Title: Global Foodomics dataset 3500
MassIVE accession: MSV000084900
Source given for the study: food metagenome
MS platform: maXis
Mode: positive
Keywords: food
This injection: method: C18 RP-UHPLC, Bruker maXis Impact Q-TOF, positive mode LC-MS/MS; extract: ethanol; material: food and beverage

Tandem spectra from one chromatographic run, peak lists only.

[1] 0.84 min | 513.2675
{"ions": [[286.1386,100],[173.0913,40],[171.0764,35],[116.0692,29],[287.1418,14],[157.0974,12],[143.0800,11],[86.0636,8],[282.1457,8],[357.1779,7]]}

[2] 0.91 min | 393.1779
{"ions": [[189.0866,100],[120.0824,66],[177.1013,31],[86.0613,12],[121.0868,8],[190.0947,7],[230.1393,5],[171.0756,4],[339.1959,4],[357.2017,3]]}

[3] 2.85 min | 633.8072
{"ions": [[513.2363,100],[428.2022,93],[513.7371,43],[428.7048,27],[379.6761,21],[171.0775,20],[514.2421,18],[429.2072,14],[189.0892,11],[155.0808,10]]}

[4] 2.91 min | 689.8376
{"ions": [[189.0876,100],[688.3113,47],[546.2672,19],[595.7939,14],[552.2855,11],[546.7621,11],[587.2911,8],[190.0894,7],[596.2984,7],[493.7563,6]]}

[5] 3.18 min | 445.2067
{"ions": [[189.0880,100],[127.0867,32],[215.1385,23],[155.0821,23],[171.0771,21],[86.0611,20],[120.0822,17],[242.1142,12],[144.1006,11],[325.1505,10]]}

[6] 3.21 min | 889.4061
{"ions": [[889.4051,100],[701.3243,37],[189.0853,17],[702.3268,16],[497.2363,13],[554.2555,13],[396.1852,12],[127.0876,11],[683.3200,11],[673.3261,10]]}

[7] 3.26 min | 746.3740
{"ions": [[454.2276,100],[187.1081,91],[217.1185,84],[357.1778,71],[746.3740,55],[511.2535,40],[315.1666,34],[455.2344,26],[155.0808,25],[519.7659,23]]}

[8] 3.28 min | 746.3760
{"ions": [[454.2289,100],[187.1076,97],[357.1764,87],[217.1177,63],[511.2524,53],[746.3789,49],[315.1678,32],[155.0818,31],[455.2344,25],[268.1303,23]]}

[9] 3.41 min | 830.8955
{"ions": [[454.2310,100],[721.3535,68],[357.1769,67],[187.1083,60],[796.3852,45],[778.3737,41],[455.2319,35],[624.3019,27],[722.3519,22],[779.3759,20]]}

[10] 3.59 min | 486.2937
{"ions": [[217.1186,100],[86.0617,21],[218.1213,11],[157.0962,9],[86.0985,4],[129.1029,3],[330.2045,2],[227.1357,2]]}

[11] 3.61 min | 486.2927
{"ions": [[217.1186,100],[86.0613,15],[218.1209,15],[86.0980,11],[157.0978,5],[270.1435,2],[171.0738,2],[270.1746,2],[120.0819,2]]}

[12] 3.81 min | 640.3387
{"ions": [[329.1939,100],[422.2052,100],[337.1886,96],[169.1336,73],[547.3074,60],[266.1153,55],[254.1484,53],[284.1255,52],[553.2987,48],[355.1965,37]]}

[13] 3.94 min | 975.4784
{"ions": [[787.3987,100],[975.4775,90],[617.2923,67],[805.3716,56],[788.3984,47],[806.3792,36],[674.3147,34],[589.2943,32],[300.1197,30],[189.0866,28]]}

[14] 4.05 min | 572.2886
{"ions": [[187.1071,100],[357.1796,61],[143.1190,37],[300.1187,32],[171.0772,29],[244.1272,23],[155.0800,17],[188.1105,17],[143.0827,14],[245.1282,11]]}

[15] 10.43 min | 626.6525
{"ions": [[623.0320,100],[624.0322,64],[541.0100,16],[625.0414,7],[190.9037,6],[542.0101,5],[476.9961,5],[559.0212,4],[478.9950,4],[622.0320,3]]}

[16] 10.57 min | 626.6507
{"ions": [[623.0328,100],[624.0340,72],[541.0105,12],[190.9009,9],[625.0355,6],[393.9724,5],[542.0085,5],[478.9823,4],[622.9555,4],[559.0131,4]]}

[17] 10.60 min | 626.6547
{"ions": [[623.0336,100],[624.0333,79],[541.0109,14],[625.0316,8],[394.9753,7],[542.0067,5],[190.8992,4],[622.0410,4],[540.0049,4],[331.9517,4]]}

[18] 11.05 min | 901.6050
{"ions": [[901.5979,100],[591.3570,3],[533.3307,3],[592.3702,3],[765.5007,3],[475.2870,3],[899.6134,3],[190.9005,3],[707.4539,2],[708.4618,2]]}

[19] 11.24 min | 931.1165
{"ions": [[931.1197,100],[765.4958,6],[307.2690,4],[417.2519,4],[928.1412,3],[707.4548,3],[591.3918,3],[87.0436,3],[533.3365,3],[907.6177,3]]}

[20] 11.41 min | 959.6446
{"ions": [[959.6388,100],[957.6732,7],[649.4168,5],[957.1533,5],[881.5897,4],[707.4559,4],[475.2837,4],[765.4801,3],[823.5479,3],[708.4543,3]]}

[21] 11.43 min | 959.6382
{"ions": [[959.6363,100],[591.3731,7],[417.2467,5],[957.6622,5],[765.4990,4],[475.2934,4],[200.1186,4],[307.2664,4],[881.5701,4],[87.0451,3]]}

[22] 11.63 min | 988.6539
{"ions": [[988.6584,100],[765.5078,6],[823.5489,5],[939.6339,5],[87.0473,5],[986.1745,5],[707.4497,5],[475.2837,4],[533.3309,4],[476.2888,4]]}

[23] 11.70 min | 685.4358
{"ions": [[685.4328,100],[683.5140,5]]}

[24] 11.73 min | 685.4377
{"ions": [[685.4366,100],[683.4434,1]]}

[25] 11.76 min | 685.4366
{"ions": [[685.4363,100]]}

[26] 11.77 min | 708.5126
{"ions": [[551.3290,100],[607.3928,88],[663.4568,76],[495.2677,76],[608.3948,47],[664.4601,43],[552.3343,30],[496.2650,24],[439.1994,12],[609.3949,11]]}

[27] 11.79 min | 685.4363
{"ions": [[685.4357,100]]}

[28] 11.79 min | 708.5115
{"ions": [[607.3895,100],[663.4548,97],[551.3279,95],[495.2643,75],[664.4578,45],[608.3992,41],[552.3317,37],[496.2695,23],[439.2051,12],[553.3349,11]]}

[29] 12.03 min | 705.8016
{"ions": [[705.7981,100],[690.4606,9],[607.3842,9],[452.2827,7],[203.0550,7],[551.3338,6],[539.8464,6]]}

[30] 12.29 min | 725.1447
{"ions": [[725.1471,100],[685.4372,51],[686.4388,27],[475.2866,7],[687.4532,6]]}
